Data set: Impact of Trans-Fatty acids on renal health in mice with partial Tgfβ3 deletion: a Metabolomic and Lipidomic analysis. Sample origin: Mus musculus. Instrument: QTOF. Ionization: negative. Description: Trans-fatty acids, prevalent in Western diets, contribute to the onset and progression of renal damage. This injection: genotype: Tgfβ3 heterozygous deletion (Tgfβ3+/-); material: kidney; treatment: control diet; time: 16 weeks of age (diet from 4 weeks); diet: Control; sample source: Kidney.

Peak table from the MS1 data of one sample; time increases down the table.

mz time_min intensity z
160.989 31.30 3.0e3 -
180.908 31.30 1.8e3 -
94.920 31.30 1.2e3 -
172.868 31.32 9.7e2 -
472.968 31.33 8.6e2 -
178.952 31.35 1.5e3 -
188.947 31.35 1.2e3 -
174.997 31.37 9.7e2 -
304.984 31.37 9.3e2 -
213.016 31.37 8.8e2 -
365.889 31.38 1.2e3 -
278.912 31.38 9.9e2 -
792.856 31.38 8.8e2 -
460.985 31.40 8.5e2 -
180.914 31.42 1.6e3 -
262.911 31.42 1.1e3 -
134.988 31.42 9.8e2 -
126.881 31.43 3.2e3 -
473.284 31.45 1.1e3 -
165.979 31.47 1.0e3 -
160.977 31.48 2.5e3 -
356.924 31.48 9.3e2 -
163.978 31.48 9.1e2 -
180.900 31.50 1.9e3 -
154.992 31.50 1.4e3 -
322.890 31.50 1.3e3 -
170.871 31.50 1.1e3 -
204.955 31.52 1.2e3 -
188.947 31.52 1.2e3 -
374.955 31.52 1.2e3 -
578.968 31.52 9.5e2 -
188.933 31.53 9.8e2 -
95.952 31.53 9.2e2 -
291.885 31.53 8.8e2 -
294.887 31.53 8.6e2 -
398.884 31.55 1.2e3 -
574.969 31.55 8.6e2 -
938.933 31.57 2.9e3 -
324.886 31.57 1.2e3 -
228.964 31.57 1.1e3 -
411.880 31.58 1.0e3 -
219.950 31.58 1.0e3 -
310.960 31.60 1.0e3 -
180.908 31.62 1.8e3 -
151.896 31.62 1.1e3 -
206.942 31.62 1.1e3 -
143.937 31.62 1.1e3 -
522.966 31.62 8.8e2 -
162.839 31.63 1.5e3 -
528.971 31.63 9.1e2 -
160.989 31.65 2.8e3 -
172.867 31.67 1.0e3 -
178.992 31.68 1.1e3 -
256.934 31.68 9.2e2 -
217.861 31.70 1.9e3 -
1140.933 31.70 8.9e2 -
166.994 31.72 2.4e3 -
134.960 31.72 9.4e2 -
293.987 31.72 8.7e2 -
262.860 31.73 1.5e3 -
129.976 31.75 2.7e3 -
988.929 31.75 2.5e3 -
374.955 31.75 1.1e3 -
488.831 31.77 9.5e2 -
473.284 31.77 8.8e2 -
123.005 31.78 1.3e3 -
258.891 31.78 9.6e2 -
262.911 31.78 8.8e2 -
352.919 31.78 8.5e2 -
209.927 31.80 1.3e3 -
178.977 31.80 1.2e3 -
163.978 31.80 1.0e3 -
572.962 31.80 1.0e3 -
94.981 31.80 9.0e2 -
119.946 31.80 8.9e2 -
225.897 31.82 1.1e3 -
500.976 31.85 8.6e2 -
131.996 31.87 1.1e3 -
269.131 31.87 8.6e2 -
180.900 31.88 1.7e3 -
178.954 31.88 1.1e3 -
254.930 31.92 1.1e3 -
222.951 31.92 1.0e3 -
256.894 31.92 8.7e2 -
1024.949 31.93 9.6e2 -
219.952 31.95 9.1e2 -
507.875 32.00 1.0e3 -
99.945 32.03 1.4e3 -
1046.943 32.05 9.2e2 -
306.916 32.08 1.3e3 -
180.913 32.08 9.8e2 -
324.889 32.10 1.0e3 -
134.961 32.10 9.3e2 -
238.933 32.10 8.8e2 -
446.905 32.12 2.8e3 -
362.942 32.12 2.3e3 -
473.282 32.12 9.5e2 -
254.926 32.15 1.3e3 -
165.041 32.17 1.1e3 -
180.901 32.18 1.4e3 -
250.145 32.18 1.2e3 -
922.813 32.18 9.0e2 -
322.902 32.18 8.9e2 -
779.822 32.18 8.5e2 -
213.015 32.20 9.6e2 -
178.957 32.22 8.6e2 -
159.894 32.23 3.2e3 -
514.893 32.25 2.5e3 -
928.830 32.25 1.2e3 -
1024.932 32.25 1.1e3 -
711.837 32.27 1.1e3 -
89.025 32.28 1.1e3 -
400.883 32.28 9.0e2 -
738.823 32.28 8.5e2 -
860.844 32.30 1.6e3 -
206.942 32.30 1.5e3 -
870.801 32.30 1.1e3 -
466.874 32.30 1.1e3 -
104.956 32.30 1.1e3 -
462.973 32.30 9.0e2 -
792.858 32.32 2.6e3 1
854.826 32.32 1.2e3 -
724.871 32.33 3.3e3 -
161.894 32.33 2.3e3 -
602.849 32.33 1.3e3 -
534.861 32.33 1.2e3 -
670.836 32.33 1.1e3 -
996.817 32.33 9.7e2 -
810.964 32.33 8.5e2 -
196.921 32.35 1.8e3 -
634.889 32.35 9.3e2 -
158.893 32.37 2.2e3 -
462.878 32.37 2.1e3 -
734.827 32.37 1.6e3 -
643.849 32.37 1.2e3 -
938.787 32.37 1.0e3 -
589.902 32.37 9.9e2 -
236.928 32.37 9.2e2 -
802.813 32.38 1.4e3 -
398.886 32.40 2.1e3 -
157.010 32.40 1.3e3 -
1024.969 32.40 8.8e2 -
666.840 32.42 1.9e3 -
718.853 32.42 1.9e3 -
1164.715 32.42 9.0e2 -
188.947 32.43 1.5e3 -
143.897 32.45 2.4e3 -
650.867 32.45 2.1e3 -
203.941 32.45 1.6e3 -
600.853 32.45 1.3e3 -
736.827 32.45 1.1e3 -
582.880 32.47 2.5e3 -
330.898 32.48 1.8e3 -
371.901 32.48 1.1e3 -
191.931 32.48 1.0e3 -
804.814 32.48 9.0e2 -
976.946 32.48 8.7e2 -
786.840 32.50 1.5e3 -
148.917 32.50 1.2e3 -
396.891 32.52 2.8e3 -
260.917 32.52 1.5e3 -
464.878 32.52 1.3e3 -
668.840 32.52 1.1e3 -
532.866 32.52 9.9e2 -
143.937 32.52 8.6e2 -
192.929 32.53 2.6e3 -
262.911 32.53 1.3e3 -
566.902 32.53 1.0e3 -
203.973 32.53 9.5e2 -
410.988 32.53 9.4e2 -
728.810 32.55 1.1e3 -
592.836 32.57 1.1e3 -
430.928 32.57 9.8e2 -
113.989 32.58 1.0e3 -
460.985 32.60 1.2e3 -
224.996 32.60 1.1e3 -
96.939 32.60 1.1e3 -
476.831 32.60 9.5e2 -
1163.712 32.60 8.6e2 -
257.919 32.62 1.6e3 -
510.981 32.63 1.5e3 -
354.979 32.63 1.1e3 -
270.981 32.63 9.4e2 -
103.950 32.63 9.2e2 -
272.866 32.63 8.9e2 -
160.989 32.65 2.2e3 -
139.892 32.65 1.3e3 -
404.978 32.65 1.3e3 -
374.986 32.65 1.1e3 -
336.860 32.65 9.9e2 -
254.986 32.67 1.9e3 -
188.944 32.67 1.5e3 -
431.090 32.67 1.3e3 -
276.961 32.67 9.1e2 -
160.893 32.68 3.5e3 -
204.941 32.68 3.3e3 -
202.940 32.68 3.0e3 -
135.045 32.68 2.7e3 -
137.024 32.68 1.7e3 -
255.066 32.68 1.7e3 -
560.978 32.68 1.7e3 -
174.998 32.68 1.6e3 -
474.979 32.68 1.5e3 -
200.941 32.68 1.5e3 -
660.972 32.68 1.5e3 -
304.983 32.68 1.4e3 -
1194.922 32.68 1.4e3 -
225.056 32.68 1.3e3 -
174.908 32.68 1.3e3 -
710.970 32.68 1.2e3 -
178.911 32.68 9.5e2 -
363.125 32.68 9.2e2 -
193.050 32.68 8.9e2 -
211.040 32.68 8.9e2 -
1074.929 32.68 8.7e2 -
156.895 32.70 3.4e3 -
201.941 32.70 2.8e3 -
227.072 32.70 2.8e3 -
126.936 32.70 2.5e3 -
198.941 32.70 2.1e3 -
149.024 32.70 1.6e3 -
104.996 32.70 1.4e3 -
212.048 32.70 1.4e3 -
424.984 32.70 1.3e3 -
760.966 32.70 1.2e3 -
576.973 32.70 1.1e3 -
271.061 32.70 1.0e3 -
211.076 32.70 9.7e2 -
179.071 32.70 9.5e2 -
170.911 32.70 9.4e2 -
942.941 32.70 8.9e2 -
333.077 32.72 3.4e3 1
440.888 32.72 3.2e3 -
372.900 32.72 3.1e3 -
508.875 32.72 2.7e3 -
390.005 32.72 2.5e3 -
86.977 32.72 2.5e3 -
115.990 32.72 2.3e3 -
92.922 32.72 2.3e3 -
116.987 32.72 2.2e3 -
388.874 32.72 2.1e3 -
434.871 32.72 2.0e3 -
272.960 32.72 2.0e3 -
456.862 32.72 1.9e3 -
424.911 32.72 1.7e3 -
241.051 32.72 1.6e3 -
356.924 32.72 1.6e3 -
136.863 32.72 1.5e3 -
57.962 32.72 1.5e3 -
308.907 32.72 1.4e3 -
303.912 32.72 1.3e3 -
134.960 32.72 1.3e3 -
324.884 32.72 1.2e3 -
94.920 32.72 1.0e3 -
273.961 32.72 9.9e2 -
324.990 32.72 9.5e2 -
275.903 32.72 9.2e2 -
227.967 32.72 9.2e2 -
129.937 32.72 8.8e2 -
838.943 32.73 2.5e3 -
191.946 32.73 2.5e3 -
576.863 32.73 2.0e3 -
644.850 32.73 1.9e3 -
278.913 32.73 1.8e3 -
738.952 32.73 1.8e3 -
605.160 32.73 1.7e3 1
178.952 32.73 1.6e3 -
423.124 32.73 1.3e3 -
294.887 32.73 1.2e3 -
712.837 32.73 1.2e3 -
780.823 32.73 9.0e2 -
888.938 32.75 2.4e3 -
393.115 32.75 2.3e3 -
938.935 32.75 2.1e3 -
988.930 32.75 1.8e3 -
1038.928 32.75 1.7e3 -
325.054 32.75 1.5e3 -
128.878 32.75 1.4e3 -
331.098 32.75 1.3e3 -
1088.923 32.75 1.2e3 -
166.924 32.75 1.1e3 -
1040.939 32.75 1.1e3 -
123.005 32.75 1.1e3 -
284.931 32.75 1.0e3 -
524.042 32.75 1.0e3 -
178.993 32.75 9.8e2 -
588.964 32.75 9.6e2 -
163.978 32.75 8.9e2 -
165.979 32.77 2.8e3 -
466.036 32.77 2.1e3 -
456.006 32.77 1.7e3 -
543.146 32.77 1.4e3 -
990.942 32.77 1.2e3 -
116.929 32.77 1.2e3 -
940.946 32.77 1.2e3 -
696.966 32.77 9.9e2 -
372.975 32.77 9.8e2 -
981.940 32.77 9.0e2 -
420.841 32.78 1.4e3 -
1090.936 32.78 9.8e2 -
218.869 32.78 9.3e2 -
244.985 32.80 2.7e3 -
127.870 32.80 2.2e3 -
154.992 32.80 1.8e3 -
162.983 32.80 1.7e3 -
352.854 32.80 1.7e3 -
383.982 32.80 1.6e3 -
294.983 32.80 1.3e3 -
840.954 32.80 1.2e3 -
297.153 32.80 1.1e3 -
846.956 32.80 1.1e3 -
1012.929 32.80 8.8e2 -
412.981 32.80 8.7e2 -
125.873 32.82 3.1e3 -
129.976 32.82 1.8e3 -
68.996 32.82 1.5e3 -
309.964 32.82 1.2e3 -
746.963 32.82 1.1e3 -
238.936 32.82 9.1e2 -
596.975 32.82 8.8e2 -
353.202 32.82 8.7e2 -
854.826 32.82 8.6e2 -
538.968 32.82 8.6e2 -
61.989 32.83 1.5e3 -
422.971 32.83 9.8e2 -
740.962 32.83 9.5e2 -
113.989 32.83 8.9e2 -
946.948 32.83 8.8e2 -
610.975 32.85 1.4e3 -
254.925 32.85 9.6e2 -
224.996 32.85 9.2e2 -
690.963 32.85 8.8e2 -
711.837 32.85 8.7e2 -
512.972 32.87 1.5e3 -
374.984 32.87 1.0e3 -
94.923 32.87 9.7e2 -
646.856 32.87 8.7e2 -
104.955 32.88 1.2e3 -
404.978 32.88 1.2e3 -
89.025 32.88 1.2e3 -
928.830 32.88 1.1e3 -
714.842 32.88 1.1e3 -
224.029 32.88 9.9e2 -
643.849 32.88 9.5e2 -
592.963 32.90 2.9e3 -
626.969 32.90 1.4e3 -
710.969 32.90 1.2e3 -
578.866 32.90 9.9e2 -
164.895 32.92 2.3e3 -
792.952 32.92 1.5e3 -
856.950 32.92 1.2e3 -
250.145 32.92 1.0e3 -
892.944 32.92 9.0e2 -
634.890 32.92 8.6e2 -
542.967 32.93 3.3e3 -
462.975 32.93 1.2e3 -
860.844 32.97 1.3e3 -
724.871 32.98 2.6e3 -
876.952 32.98 1.1e3 -
1024.946 32.98 1.0e3 -
676.966 33.00 1.5e3 -
466.874 33.00 1.2e3 -
842.949 33.00 1.2e3 -
938.787 33.00 8.8e2 -
371.900 33.00 8.5e2 -
598.853 33.02 2.0e3 -
792.858 33.03 2.4e3 -
738.824 33.03 8.9e2 -
642.960 33.05 2.4e3 -
810.963 33.05 9.2e2 -
566.901 33.05 9.0e2 -
726.963 33.07 1.5e3 -
734.826 33.07 1.5e3 -
262.912 33.07 1.2e3 -
534.862 33.07 9.0e2 -
530.866 33.08 1.6e3 -
188.947 33.08 1.2e3 -
736.827 33.08 1.0e3 -
430.928 33.08 9.9e2 -
870.801 33.08 9.6e2 -
194.924 33.10 2.9e3 -
191.932 33.10 1.2e3 -
670.836 33.10 1.0e3 -
668.840 33.12 1.2e3 -
976.946 33.12 1.2e3 -
532.865 33.12 1.1e3 -
1036.992 33.13 1.5e3 -
464.879 33.13 1.5e3 -
148.917 33.13 1.0e3 -
796.795 33.13 8.7e2 -
328.904 33.15 2.3e3 -
600.853 33.15 1.4e3 -
602.849 33.15 1.1e3 -
396.892 33.17 3.2e3 -
340.856 33.17 1.1e3 -
458.864 33.17 9.5e2 -
802.813 33.18 1.1e3 -
104.929 33.20 3.2e3 -
144.897 33.20 2.4e3 -
188.943 33.20 1.1e3 -
